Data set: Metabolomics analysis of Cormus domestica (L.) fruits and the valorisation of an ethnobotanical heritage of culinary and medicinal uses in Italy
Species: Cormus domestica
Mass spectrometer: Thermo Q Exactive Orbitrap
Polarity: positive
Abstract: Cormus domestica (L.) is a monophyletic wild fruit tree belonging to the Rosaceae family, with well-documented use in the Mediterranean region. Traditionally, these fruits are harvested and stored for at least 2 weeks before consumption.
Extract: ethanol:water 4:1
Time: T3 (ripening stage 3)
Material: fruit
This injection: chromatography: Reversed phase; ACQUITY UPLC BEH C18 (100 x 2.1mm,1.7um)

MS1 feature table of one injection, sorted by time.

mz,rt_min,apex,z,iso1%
236.1674,6.83,1.2e6,-,-
483.3120,6.83,1.0e6,-,-
143.0336,6.83,8.7e5,-,-
509.3190,6.84,2.7e6,2,64
475.8716,6.84,1.9e6,2,61
943.6341,6.84,8.8e5,1,64
484.2996,6.84,7.4e6,2,50
480.3026,6.84,5.4e6,2,53
485.2989,6.84,4.2e6,2,64
481.3031,6.84,3.2e6,2,57
173.9847,6.84,2.9e6,-,-
332.2581,6.84,2.2e6,1,28
506.3107,6.84,2.1e6,2,59
103.0704,6.84,1.6e6,-,-
103.0726,6.84,1.5e6,-,-
479.8013,6.84,1.4e6,-,-
113.3345,6.84,1.4e6,-,-
483.7991,6.84,1.3e6,-,-
486.8631,6.85,2.1e6,2,56
950.7366,6.85,1.5e6,1,53
922.7057,6.85,1.5e6,1,76
241.1433,6.85,9.4e5,-,-
173.9847,6.86,2.8e6,-,-
315.1778,6.86,1.1e6,-,-
327.1412,6.88,1.5e6,1,19
323.1463,6.88,1.2e6,-,-
221.1145,6.89,1.0e6,-,-
115.0388,6.89,8.9e5,-,-
173.9847,6.89,3.0e6,-,-
143.0336,6.89,9.1e5,-,-
193.1196,6.90,3.9e6,1,12
153.1272,6.90,3.2e6,1,13
263.1615,6.92,1.7e6,1,17
223.1690,6.92,1.2e6,-,-
415.6485,6.92,1.6e6,3,73
430.3031,6.93,1.4e6,3,79
633.9602,6.93,1.2e6,2,69
422.9757,6.93,1.2e6,3,70
622.9693,6.93,1.1e6,2,85
157.1221,6.93,1.0e6,-,-
171.1377,6.94,1.3e6,-,-
225.1094,6.94,5.0e6,1,10
313.1619,6.94,1.7e6,1,17
140.0680,6.94,1.1e6,-,-
181.1222,6.95,2.5e6,1,11
239.1613,6.95,1.6e6,-,-
203.1039,6.95,1.5e6,-,-
277.1408,6.96,2.6e6,1,17
385.1830,6.96,1.9e6,1,21
241.1770,6.96,1.6e6,-,-
237.1484,6.96,1.5e6,1,14
325.1620,6.96,1.2e6,-,-
309.1671,6.97,1.8e6,1,18
169.1223,6.98,1.1e6,-,-
311.1463,6.98,6.0e6,1,15
297.1672,6.99,1.4e6,1,16
334.2221,6.99,1.2e6,-,-
355.1725,6.99,1.0e6,-,-
291.1565,6.99,8.4e5,-,-
453.2092,7.00,1.5e6,1,26
265.1772,7.00,1.4e6,-,-
274.2011,7.00,8.7e5,-,-
279.1565,7.01,2.5e6,1,14
390.8013,7.02,1.1e6,2,56
1040.7450,7.03,4.6e6,1,67
528.8588,7.03,3.1e6,2,61
543.4053,7.03,1.0e6,2,60
234.1696,7.04,1.3e6,-,-
565.8608,7.04,1.1e6,2,40
453.3431,7.04,1.1e6,3,90
266.1961,7.04,9.4e5,-,-
536.8451,7.04,8.5e5,2,50
289.0957,7.04,2.8e6,1,14
145.1221,7.04,1.4e6,-,-
280.2116,7.04,1.0e6,-,-
243.0991,7.05,2.4e6,1,12
236.1853,7.05,1.0e6,-,-
233.0910,7.06,1.6e6,-,-
98.9840,7.06,1.6e6,-,-
211.1091,7.07,1.0e6,1,24
241.1770,7.08,2.6e6,1,14
225.1121,7.08,1.2e6,-,-
143.1065,7.08,8.9e5,-,-
261.2058,7.08,1.3e6,1,20
283.1878,7.09,6.3e6,1,15
311.1463,7.10,2.5e6,1,16
177.0882,7.10,1.3e6,-,-
425.2142,7.11,1.1e6,1,27
321.1670,7.11,1.0e6,-,-
265.1044,7.11,8.7e5,-,-
369.1881,7.12,2.1e6,1,18
313.1619,7.12,1.9e6,1,15
173.9847,7.14,3.4e6,-,-
263.1615,7.15,1.3e6,-,-
427.2300,7.15,1.3e6,1,24
265.1408,7.15,2.0e6,1,15
236.0713,7.16,2.2e6,1,12
265.1772,7.16,3.8e6,1,14
214.0893,7.16,3.3e6,1,9
241.1769,7.16,1.3e6,-,-
207.1741,7.16,8.3e5,-,-
149.1323,7.17,8.7e5,-,-
271.1302,7.17,1.1e6,-,-
249.1481,7.17,1.0e6,-,-
244.2057,7.18,4.3e6,1,20
383.2037,7.19,1.7e6,1,20
283.1880,7.19,1.7e6,1,17
469.3251,7.19,9.1e5,2,50
588.4090,7.19,1.1e6,2,60
279.1565,7.21,6.2e6,1,15
123.0802,7.21,4.6e6,1,10
239.1640,7.21,2.7e6,1,15
439.2299,7.21,1.5e6,1,26
221.1533,7.21,8.9e5,-,-
302.2324,7.21,8.3e5,-,-
277.1408,7.22,3.7e6,1,13
311.1828,7.23,1.3e6,-,-
217.1432,7.23,5.0e6,1,12
203.1275,7.23,3.1e6,1,13
353.1932,7.24,1.6e6,1,17
401.2142,7.26,2.7e6,1,22
113.0595,7.27,2.3e6,-,-
265.1044,7.28,5.0e6,1,13
173.9846,7.28,3.3e6,-,-
209.1506,7.28,1.8e6,-,-
271.1901,7.28,1.2e6,1,19
327.1776,7.28,9.0e5,-,-
263.1251,7.28,8.4e5,-,-
307.1513,7.29,2.0e6,1,16
151.1479,7.29,9.8e5,-,-
285.1693,7.29,8.9e5,-,-
334.2737,7.30,3.1e6,1,25
261.1458,7.30,2.5e6,1,14
144.1381,7.31,2.8e6,-,-
209.1144,7.31,2.6e6,1,10
367.1724,7.31,1.1e6,-,-
241.1406,7.32,3.6e6,1,13
187.1326,7.32,1.8e6,1,12
239.1622,7.33,3.3e6,1,12
321.2979,7.33,2.1e6,-,-
199.1690,7.33,1.0e6,-,-
513.2666,7.33,9.0e5,-,-
223.1300,7.33,1.8e6,-,-
293.1721,7.34,4.5e6,1,16
265.1044,7.34,3.7e6,1,13
277.1408,7.34,1.7e6,1,15
173.9847,7.36,3.4e6,-,-
143.0335,7.36,8.3e5,-,-
443.2249,7.37,8.9e5,1,23
644.9511,7.37,1.4e6,2,78
173.0959,7.38,8.5e5,-,-
195.0778,7.39,2.0e6,1,17
244.2269,7.39,8.8e5,-,-
239.1250,7.39,1.6e6,-,-
319.1877,7.39,1.0e6,-,-
173.9847,7.40,3.6e6,-,-
141.9584,7.40,2.7e6,-,-
381.1880,7.40,1.8e6,1,20
265.1772,7.41,3.5e6,1,15
203.1275,7.44,1.0e6,-,-
191.1639,7.45,5.7e6,1,12
353.1931,7.45,2.0e6,1,18
192.1381,7.45,1.7e6,-,-
236.2217,7.45,1.5e6,-,-
389.2505,7.45,1.5e6,1,21
115.1116,7.45,1.0e6,-,-
179.1036,7.46,2.0e6,-,-
139.1115,7.46,1.7e6,-,-
139.0543,7.46,1.3e6,-,-
157.1221,7.46,1.2e6,-,-
251.1251,7.47,2.6e6,1,13
385.1829,7.47,8.7e5,-,-
293.1357,7.48,1.6e6,-,-
295.1514,7.49,2.1e6,1,17
179.1068,7.50,8.9e5,-,-
701.4931,7.50,2.3e6,2,83
281.1357,7.50,1.5e6,-,-
255.1564,7.51,1.6e6,1,17
679.5113,7.51,1.1e6,2,87
690.5023,7.51,1.1e6,2,79
365.1931,7.51,1.1e6,-,-
253.1795,7.52,1.3e6,1,18
199.1690,7.52,1.1e6,-,-
275.1614,7.52,1.3e6,-,-
221.1507,7.52,1.2e6,-,-
336.2893,7.52,1.1e6,1,24
320.2945,7.53,8.1e6,1,21
237.1456,7.53,2.4e6,1,14
151.1479,7.53,8.5e5,-,-
265.1771,7.54,2.7e6,-,-
369.1880,7.55,5.6e6,1,18
241.1406,7.56,2.3e6,1,11
162.9914,7.56,1.5e6,-,-
385.2193,7.56,1.2e6,1,22
263.1615,7.57,2.9e6,1,13
199.1300,7.57,1.5e6,-,-
163.0387,7.58,3.4e6,1,10
181.0493,7.58,3.1e6,-,-
268.1541,7.58,1.1e6,-,-
125.9861,7.59,4.1e6,-,-
281.1721,7.60,4.2e6,1,16
173.9847,7.60,3.8e6,-,-
265.1408,7.60,1.4e6,-,-
188.2007,7.60,2.0e6,1,12
141.1272,7.60,9.3e5,-,-
736.0533,7.61,1.3e6,2,82
747.0443,7.61,9.6e5,2,118
758.0352,7.61,2.6e6,2,81
173.1646,7.61,1.2e6,-,-
172.1693,7.63,1.3e6,-,-
261.1459,7.63,1.1e6,-,-
395.1673,7.64,1.7e6,1,21
336.2894,7.65,1.0e6,1,23
239.1250,7.66,1.8e6,1,13
293.1357,7.66,1.2e6,-,-
335.1825,7.67,1.2e6,-,-
447.2196,7.68,9.9e5,-,-
173.9847,7.69,3.6e6,-,-
528.7324,7.70,9.1e5,3,108
229.1796,7.70,3.1e6,1,14
814.5771,7.70,1.7e6,2,98
337.1982,7.70,1.1e6,1,17
550.7145,7.70,1.0e6,3,94
232.1905,7.70,8.4e5,-,-
151.1479,7.71,4.1e6,1,12
169.1584,7.71,1.7e6,-,-
215.1639,7.71,1.4e6,-,-
197.1535,7.71,9.9e5,-,-
184.9853,7.73,1.3e6,-,-
263.1615,7.74,2.2e6,1,16
186.2214,7.75,2.0e6,1,14
233.1508,7.75,1.1e6,-,-
244.2268,7.77,1.2e6,-,-
241.1406,7.77,1.8e6,-,-
871.1190,7.77,9.5e5,-,-
239.1613,7.78,3.5e6,1,13
223.1690,7.78,1.9e6,1,16
871.6206,7.79,9.5e5,-,-
588.4092,7.79,1.4e6,3,100
566.4272,7.79,1.2e6,3,115
261.1458,7.79,9.9e5,-,-
255.1951,7.81,3.9e6,1,16
237.1845,7.81,1.3e6,1,20
277.1772,7.82,6.2e6,1,18
325.1618,7.82,1.1e6,-,-
539.2093,7.82,1.1e6,1,29
172.2057,7.84,1.0e6,-,-
277.1408,7.84,2.7e6,1,15
162.9914,7.84,1.3e6,-,-
255.1588,7.85,1.9e6,1,15
141.9584,7.86,2.8e6,-,-
278.0278,7.86,1.7e6,-,-
256.0457,7.86,1.7e6,-,-
626.1038,7.86,1.3e6,3,111
604.1219,7.86,9.4e5,3,108
151.9495,7.87,1.9e6,-,-
267.1928,7.88,2.6e6,1,15
246.2425,7.89,9.1e5,-,-
336.2893,7.90,1.2e6,1,23
266.1724,7.91,2.8e6,1,15
244.1905,7.91,2.7e6,1,16
226.1798,7.91,1.9e6,1,14
237.1846,7.91,9.1e5,-,-
125.9861,7.92,4.4e6,-,-
346.3101,7.93,6.6e6,1,26
187.1802,7.93,8.8e5,-,-
202.2163,7.94,1.6e6,1,16
351.1775,7.95,2.5e6,1,20
249.1846,7.95,1.6e6,1,19
210.9991,7.95,1.1e6,-,-
229.1796,7.95,1.1e6,-,-
271.1665,7.95,8.6e5,-,-
240.0508,7.96,1.4e6,-,-
262.0329,7.96,2.7e6,1,12
237.1457,7.96,2.2e6,1,13
367.2089,7.97,9.1e5,-,-
225.1485,7.97,9.9e5,-,-
282.2038,7.98,5.8e6,1,16
228.1956,7.98,5.1e6,1,15
250.1775,7.98,4.4e6,1,14
247.1302,7.98,1.9e6,-,-
165.1272,7.98,1.5e6,-,-
162.9914,7.98,1.3e6,-,-
279.0932,7.98,5.4e6,1,21
301.0751,7.99,3.3e6,1,21
228.2319,7.99,1.1e6,-,-
249.1458,7.99,8.4e5,-,-
149.9526,8.00,3.5e6,-,-
447.2924,8.02,1.2e6,1,26
225.1958,8.03,1.3e6,-,-
295.1879,8.03,1.9e6,1,17
241.1406,8.03,1.6e6,-,-
248.1043,8.04,2.4e6,1,17
347.1826,8.04,9.5e5,-,-
226.1223,8.05,2.6e6,-,-
194.1513,8.05,3.2e6,1,12
198.1850,8.05,9.8e5,-,-
162.9914,8.06,1.3e6,-,-
323.1828,8.06,9.7e5,-,-
223.1691,8.07,1.4e6,-,-
336.2894,8.08,1.1e6,1,24
217.1432,8.08,2.5e6,1,13
239.1251,8.09,5.5e6,1,12
207.1741,8.09,9.9e5,-,-
383.1675,8.09,1.4e6,1,19
261.1459,8.10,1.9e6,1,17
247.1666,8.10,1.5e6,1,16
267.1928,8.11,2.5e6,1,15
346.3101,8.11,3.9e6,1,24
245.1510,8.11,1.8e6,1,17
239.1640,8.11,1.3e6,-,-
349.1982,8.11,9.8e5,1,23
362.3050,8.11,9.5e5,1,29
251.1614,8.13,2.8e6,1,15
247.1302,8.13,1.5e6,1,17
162.9914,8.13,1.3e6,-,-
243.1953,8.13,9.1e5,-,-
207.1380,8.14,1.1e6,-,-
291.1564,8.14,2.0e6,1,16
269.1745,8.14,1.4e6,1,17
348.3258,8.15,5.5e6,1,24
125.9861,8.15,4.6e6,-,-
527.3341,8.15,1.3e6,1,32
162.9914,8.15,1.3e6,-,-
319.1877,8.15,1.1e6,-,-
235.1301,8.16,8.4e5,-,-
319.1514,8.17,2.7e6,1,21
297.1693,8.18,3.0e6,1,17
330.1673,8.18,1.4e6,1,19
367.1724,8.18,1.3e6,1,20
308.1853,8.18,1.8e6,1,18
129.0520,8.19,4.7e6,-,-
333.2632,8.19,1.2e6,-,-
355.2452,8.20,1.3e6,-,-
271.1877,8.21,7.0e6,1,15
253.1407,8.21,1.6e6,-,-
249.2058,8.21,1.7e6,1,14
246.2425,8.21,1.3e6,-,-
195.1378,8.21,1.2e6,-,-
194.1174,8.21,1.1e6,-,-
227.1639,8.22,1.6e6,-,-
346.3101,8.22,4.3e6,1,24
193.1194,8.23,8.7e5,-,-
348.9897,8.23,1.6e6,-,-
350.9867,8.23,1.5e6,-,-
329.0049,8.23,1.2e6,-,-
327.0078,8.23,1.1e6,-,-
160.0053,8.23,1.0e6,-,-
162.9914,8.25,1.3e6,-,-
255.1564,8.26,6.7e6,1,12
171.1377,8.26,1.4e6,-,-
277.1431,8.26,1.7e6,1,19
237.1457,8.27,2.2e6,1,13
149.0231,8.28,1.8e6,-,-
291.1564,8.28,1.1e6,-,-
311.1827,8.28,1.1e6,-,-
125.9861,8.29,4.5e6,-,-
172.1693,8.29,2.5e6,1,14
153.9483,8.29,1.3e6,-,-
194.1512,8.29,9.6e5,-,-
267.1564,8.29,2.4e6,1,16
348.2741,8.30,2.0e6,1,22
162.9913,8.30,1.2e6,-,-
353.2295,8.30,6.7e6,1,19
295.2266,8.30,1.8e6,1,16
163.0387,8.30,1.7e6,-,-
259.0938,8.31,2.4e6,1,13
348.3258,8.31,2.9e6,1,26
227.2002,8.31,2.3e6,1,12
409.2193,8.31,1.4e6,1,20
227.1638,8.31,1.2e6,-,-
249.1822,8.32,3.8e6,1,15
253.1796,8.32,2.4e6,1,16
275.1615,8.32,4.1e6,1,15
276.2684,8.32,3.4e6,1,21
235.1691,8.32,9.7e5,-,-
263.1252,8.34,1.9e6,1,15
351.2139,8.34,1.6e6,1,17
527.3338,8.35,3.5e6,1,33
140.0680,8.35,1.5e6,-,-
181.1221,8.35,1.1e6,-,-
367.1723,8.35,1.0e6,-,-
346.3101,8.37,4.7e6,1,24
299.1827,8.37,2.2e6,-,-
321.2034,8.37,9.2e5,-,-
173.9847,8.38,5.0e6,-,-
130.9874,8.39,1.7e6,-,-
305.2084,8.39,1.4e6,1,17
311.2191,8.39,1.8e6,1,19
351.1775,8.39,1.7e6,1,23
201.1483,8.39,1.2e6,-,-
271.2265,8.39,1.1e6,-,-
253.2159,8.39,1.0e6,-,-
272.2582,8.39,9.6e5,-,-
255.1563,8.40,6.3e6,1,12
244.2269,8.40,2.1e6,-,-
191.1792,8.40,1.1e6,-,-
187.1326,8.41,1.2e6,-,-
348.3257,8.41,3.5e6,1,22
317.1357,8.41,1.4e6,1,15
